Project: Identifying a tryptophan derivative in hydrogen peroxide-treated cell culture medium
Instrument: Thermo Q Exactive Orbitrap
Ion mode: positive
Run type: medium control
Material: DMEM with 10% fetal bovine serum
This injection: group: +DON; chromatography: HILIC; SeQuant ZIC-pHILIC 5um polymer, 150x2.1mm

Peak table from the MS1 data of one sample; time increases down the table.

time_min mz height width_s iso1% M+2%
6.48 166.0722 5.2e4 15 - -
6.50 218.1382 2.9e5 22 9 -
6.50 165.0756 2.7e5 23 - -
6.50 137.0822 6.4e4 5 - -
6.50 103.0394 5.6e4 24 - -
6.52 74.0607 2.2e5 28 - -
6.52 73.0767 1.8e5 10 - -
6.52 250.1277 1.7e5 21 12 -
6.52 167.0924 1.2e5 11 - -
6.52 175.1075 4.3e4 11 - -
6.54 182.1020 4.4e5 25 4 -
6.57 142.0862 9.6e4 29 - -
6.59 100.0398 1.0e5 16 - -
6.59 255.1443 6.4e4 35 - -
6.59 105.0744 4.0e4 84 - -
6.59 289.0397 3.8e4 12 - -
6.61 112.0872 3.5e5 6 - -
6.61 101.0714 3.4e5 6 - -
6.61 84.0562 3.4e5 6 - -
6.61 125.0822 2.2e5 154 - -
6.61 140.0816 1.9e5 6 - -
6.61 110.0716 1.5e5 77 - -
6.61 137.0820 1.3e5 6 - -
6.61 87.0559 8.7e4 6 - -
6.61 128.0820 7.9e4 7 - -
6.61 134.0269 6.7e4 6 - -
6.61 179.0923 5.2e4 7 - -
6.61 170.0923 4.8e4 4 - -
6.61 103.0870 4.3e4 6 - -
6.61 149.0821 4.2e4 36 - -
6.61 163.0978 3.9e4 6 - -
6.61 164.9815 3.9e4 12 - -
6.64 145.0970 4.4e4 12 - -
6.64 286.1210 4.1e4 19 - -
6.64 193.1191 4.0e4 10 - -
6.67 241.1539 4.5e5 22 13 -
6.67 166.0459 4.3e5 6 - -
6.67 145.1334 2.6e5 7 - -
6.67 250.0501 1.8e5 49 - -
6.67 258.1691 1.2e5 18 - -
6.67 300.1196 9.9e4 16 - -
6.67 175.1440 7.7e4 8 - -
6.67 259.0680 7.1e4 16 - -
6.67 220.1551 3.7e4 16 - -
6.69 120.1046 4.1e5 5 - -
6.69 129.1309 2.0e5 6 - -
6.69 229.1539 1.5e5 19 - -
6.69 162.0759 1.2e5 29 - -
6.69 115.0504 5.9e4 13 - -
6.69 208.0634 4.7e4 24 - -
6.72 166.2037 2.1e5 13 - -
6.72 113.0348 1.9e5 16 - -
6.72 120.0090 1.7e5 6 - -
6.72 150.0264 1.7e5 20 - -
6.72 176.2418 1.3e5 15 - -
6.72 193.0942 1.2e5 59 - -
6.72 187.1436 9.6e4 15 - -
6.72 235.0795 9.2e4 49 - -
6.72 120.1533 9.1e4 15 - -
6.72 267.0578 7.1e4 16 - -
6.72 478.1451 5.2e4 19 - -
6.72 187.1071 4.4e4 26 - -
6.72 213.0931 4.4e4 23 - -
6.72 662.4981 3.7e4 12 - -
6.74 176.0693 4.7e5 9 - -
6.74 146.1173 3.7e5 19 - -
6.74 245.0760 8.1e4 17 - -
6.74 204.0051 6.4e4 20 - -
6.74 211.9257 5.7e4 18 - -
6.74 113.1076 5.3e4 47 - -
6.74 212.2620 4.4e4 13 - -
6.74 212.2113 4.3e4 24 - -
6.74 129.0659 3.7e4 8 - -
6.74 121.0285 3.7e4 10 - -
6.77 377.1728 2.2e5 20 31 -
6.77 323.1527 7.8e4 21 - -
6.77 236.0720 6.9e4 27 - -
6.77 332.1676 5.9e4 14 - -
6.77 120.0329 5.1e4 15 - -
6.77 177.1170 5.0e4 17 - -
6.77 279.2524 4.6e4 18 - -
6.77 286.0852 4.3e4 24 - -
6.79 276.1432 2.5e5 25 - -
6.79 362.0847 2.3e5 26 - -
6.79 130.9664 1.1e5 22 - -
6.79 175.0675 8.8e4 17 - -
6.79 116.0448 7.2e4 21 - -
6.79 121.0598 6.8e4 18 - -
6.79 175.9432 5.8e4 15 - -
6.79 461.6214 5.2e4 17 - -
6.79 105.0427 5.1e4 40 - -
6.79 454.1182 5.1e4 7 - -
6.79 353.4274 5.0e4 13 - -
6.79 166.6805 4.9e4 20 - -
6.79 226.1933 4.8e4 11 - -
6.79 150.0757 4.2e4 23 - -
6.79 157.0785 3.7e4 13 - -
6.82 144.0806 4.8e5 15 16 -
6.82 158.0896 4.0e5 14 - -
6.82 301.1708 3.6e5 24 8 -
6.82 91.0547 3.5e5 15 - -
6.82 190.0856 2.9e5 15 - -
6.82 174.1065 2.1e5 15 - -
6.82 212.1507 1.9e5 32 - -
6.82 121.0779 1.3e5 10 - -
6.82 128.1075 1.3e5 11 - -
6.82 93.0703 9.4e4 17 - -
6.82 148.0754 9.2e4 14 - -
6.82 221.1165 8.3e4 55 - -
6.82 166.3442 8.1e4 8 - -
6.82 340.1516 7.9e4 17 - -
6.82 165.8269 7.6e4 13 - -
6.82 363.1730 7.6e4 17 - -
6.82 363.1830 6.8e4 30 - -
6.82 121.1081 6.8e4 20 - -
6.82 127.0980 6.7e4 18 - -
6.82 353.1458 6.7e4 14 - -
6.82 174.1125 6.5e4 10 - -
6.82 176.3953 6.1e4 7 - -
6.82 113.0969 6.0e4 11 - -
6.82 544.2163 4.6e4 15 - -
6.82 133.8421 4.5e4 15 - -
6.82 165.4943 4.4e4 20 - -
6.82 404.2165 4.3e4 21 - -
6.82 157.0861 4.2e4 13 - -
6.82 122.0965 4.1e4 22 - -
6.82 110.0734 3.9e4 15 - -
6.82 147.9834 3.8e4 21 - -
6.84 217.1393 4.2e5 14 - -
6.84 152.1073 3.0e5 14 - -
6.84 210.1329 2.6e5 17 - -
6.84 331.1639 2.5e5 14 - -
6.84 316.1355 2.0e5 23 - -
6.84 387.2000 1.9e5 15 - -
6.84 98.0781 1.8e5 14 - -
6.84 201.0516 1.4e5 23 - -
6.84 194.0840 1.4e5 17 - -
6.84 264.6236 1.1e5 7 - -
6.84 205.1178 9.2e4 25 - -
6.84 300.2886 8.9e4 22 - -
6.84 221.0745 8.3e4 19 - -
6.84 121.0648 7.5e4 20 - -
6.84 102.0467 7.4e4 15 - -
6.84 528.2399 6.6e4 14 - -
6.84 223.0334 6.2e4 18 - -
6.84 189.0345 6.1e4 18 - -
6.84 904.7834 5.9e4 15 - -
6.84 283.1603 5.8e4 22 - -
6.84 175.8306 5.5e4 10 - -
6.84 157.0793 4.7e4 14 - -
6.84 156.8913 4.6e4 18 - -
6.84 304.2472 4.6e4 12 - -
6.84 186.9378 4.3e4 21 - -
6.84 449.0085 3.9e4 15 - -
6.84 100.5309 3.9e4 17 - -
6.84 383.2164 3.8e4 36 - -
6.86 115.0868 4.7e5 11 - -
6.86 114.0729 4.3e5 17 - -
6.86 188.0676 4.1e5 18 - -
6.86 167.0833 3.9e5 17 12 70
6.86 210.0495 3.4e5 25 12 -
6.86 341.1912 3.1e5 13 - -
6.86 198.0948 2.6e5 19 - -
6.86 190.0492 2.2e5 24 - -
6.86 177.1194 1.4e5 17 - -
6.86 244.0627 1.3e5 21 - -
6.86 351.2184 1.1e5 11 - -
6.86 182.0807 8.0e4 17 - -
6.86 105.0661 7.9e4 16 - -
6.86 105.0701 7.2e4 19 - -
6.86 161.1070 7.0e4 14 - -
6.86 159.1125 6.6e4 16 - -
6.86 428.2029 5.3e4 15 - -
6.86 628.3225 5.0e4 19 - -
6.86 353.4309 4.9e4 10 - -
6.86 466.2270 4.7e4 19 - -
6.86 376.1572 4.4e4 13 - -
6.86 423.1417 4.2e4 22 - -
6.86 417.2077 3.8e4 17 - -
6.88 73.0766 4.7e5 6 - -
6.88 176.0695 4.6e5 14 - -
6.88 140.0791 4.4e5 15 - -
6.88 165.9689 4.0e5 17 - -
6.88 214.0637 1.7e5 20 - -
6.88 101.0713 1.6e5 5 - -
6.88 97.0765 1.6e5 30 - -
6.88 199.1157 1.4e5 17 - -
6.88 126.0662 1.2e5 20 - -
6.88 140.0815 9.8e4 6 - -
6.88 254.0899 9.6e4 18 - -
6.88 180.0440 7.5e4 32 - -
6.88 225.0816 7.3e4 20 - -
6.88 270.1075 6.4e4 15 - -
6.88 366.1299 6.0e4 13 - -
6.88 245.0587 5.6e4 24 - -
6.88 127.0866 5.1e4 14 - -
6.88 628.3144 4.8e4 18 - -
6.88 98.9846 4.6e4 20 - -
6.88 277.1466 4.6e4 23 - -
6.88 100.0938 4.0e4 14 - -
